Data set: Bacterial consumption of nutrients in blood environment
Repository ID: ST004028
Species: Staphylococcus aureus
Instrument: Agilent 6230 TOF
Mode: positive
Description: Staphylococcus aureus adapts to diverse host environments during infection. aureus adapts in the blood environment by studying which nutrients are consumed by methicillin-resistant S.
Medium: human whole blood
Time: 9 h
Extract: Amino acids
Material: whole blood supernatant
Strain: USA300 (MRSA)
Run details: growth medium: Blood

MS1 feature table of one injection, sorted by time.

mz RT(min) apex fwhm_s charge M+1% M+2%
142.110 9.51 8.0e3 31 - - -
460.310 9.51 7.8e3 37 - - -
372.255 9.51 7.8e3 37 - - -
490.223 9.53 7.6e3 13 - - -
322.194 9.53 7.6e3 7 - - -
369.251 9.53 7.4e3 25 - - -
181.118 9.55 9.9e3 13 - - -
231.113 9.55 8.3e3 54 - - -
357.249 9.55 7.6e3 114 - - -
236.122 9.56 1.0e4 25 - - -
358.979 9.56 1.0e4 37 - - -
147.091 9.56 9.9e3 10 - - -
576.494 9.56 9.3e3 37 - - -
484.255 9.58 2.9e4 30 - - -
194.116 9.58 2.6e4 37 - - -
179.092 9.58 2.6e4 37 - - -
186.219 9.58 2.5e4 37 - - -
156.044 9.58 2.3e4 37 - - -
489.210 9.58 2.0e4 37 - - -
516.244 9.58 2.0e4 37 - - -
473.103 9.58 2.0e4 37 - - -
278.210 9.58 1.4e4 37 - - -
365.162 9.58 9.1e3 34 - - -
445.293 9.58 8.3e3 37 - - -
397.218 9.58 7.3e3 22 - - -
282.278 9.58 7.3e3 37 - - -
580.315 9.58 6.7e3 34 - - -
503.342 9.60 1.5e4 210 - - -
155.134 9.60 1.1e4 16 - - -
182.147 9.60 1.0e4 33 - - -
309.131 9.60 6.8e3 18 - - -
459.318 9.61 2.0e4 133 1 39 -
472.115 9.61 8.8e3 210 - - -
294.205 9.63 3.3e4 37 - - -
394.352 9.63 1.8e4 37 1 30 -
262.178 9.63 1.8e4 37 - - -
275.075 9.63 1.6e4 30 - - -
338.341 9.63 1.4e4 37 - - -
350.325 9.63 1.1e4 37 - - -
269.099 9.63 1.1e4 37 - - -
435.201 9.63 9.4e3 37 - - -
453.211 9.63 8.7e3 37 - - -
310.202 9.63 8.4e3 37 - - -
624.338 9.63 8.0e3 25 - - -
517.249 9.63 8.0e3 25 - - -
394.245 9.63 7.5e3 37 - - -
482.279 9.63 7.0e3 28 - - -
257.100 9.65 2.3e4 30 - - -
554.372 9.65 1.8e4 34 - - -
82.986 9.65 1.4e4 37 - - -
354.225 9.65 1.3e4 37 - - -
497.257 9.65 1.2e4 37 - - -
429.289 9.65 9.5e3 10 - - -
298.129 9.65 9.0e3 30 - - -
680.474 9.65 8.8e3 28 1 50 -
387.094 9.65 7.1e3 37 - - -
92.067 9.65 7.1e3 37 - - -
275.087 9.66 1.5e4 32 - - -
112.901 9.66 1.1e4 78 - - -
401.278 9.66 1.1e4 127 - - -
141.038 9.66 8.7e3 87 - - -
124.021 9.66 8.6e3 86 - - -
131.113 9.68 3.3e4 37 - - -
178.121 9.68 3.1e4 37 - - -
274.077 9.68 2.4e4 32 - - -
405.108 9.68 1.9e4 37 - - -
157.044 9.68 1.8e4 37 - - -
127.011 9.68 1.4e4 37 - - -
311.126 9.68 1.3e4 37 - - -
424.286 9.68 1.1e4 41 1 38 -
55.026 9.68 1.1e4 37 - - -
231.100 9.68 9.2e3 34 - - -
416.045 9.68 8.3e3 37 - - -
357.239 9.68 7.1e3 37 - - -
309.117 9.68 6.8e3 32 - - -
422.310 9.70 1.9e4 132 - - -
298.141 9.70 8.9e3 42 - - -
371.252 9.73 2.7e4 37 - - -
575.490 9.73 2.3e4 37 - - -
447.140 9.73 1.9e4 37 1 25 32
422.302 9.73 1.7e4 37 - - -
233.077 9.73 1.7e4 37 - - -
181.103 9.73 1.2e4 18 - - -
99.087 9.73 1.1e4 18 - - -
146.977 9.73 1.1e4 37 - - -
112.995 9.73 1.1e4 37 - - -
555.369 9.73 1.0e4 37 - - -
266.152 9.73 1.0e4 32 - - -
141.029 9.73 9.0e3 37 - - -
391.079 9.73 8.6e3 37 - - -
409.187 9.73 8.1e3 28 - - -
327.124 9.73 7.5e3 18 - - -
400.132 9.75 3.0e4 201 - - -
497.262 9.75 1.3e4 158 1 38 -
266.165 9.75 9.5e3 21 - - -
391.087 9.75 9.1e3 126 - - -
409.195 9.75 7.6e3 84 - - -
490.234 9.75 7.4e3 25 - - -
165.115 9.75 7.0e3 10 - - -
123.018 9.76 3.9e4 131 - - -
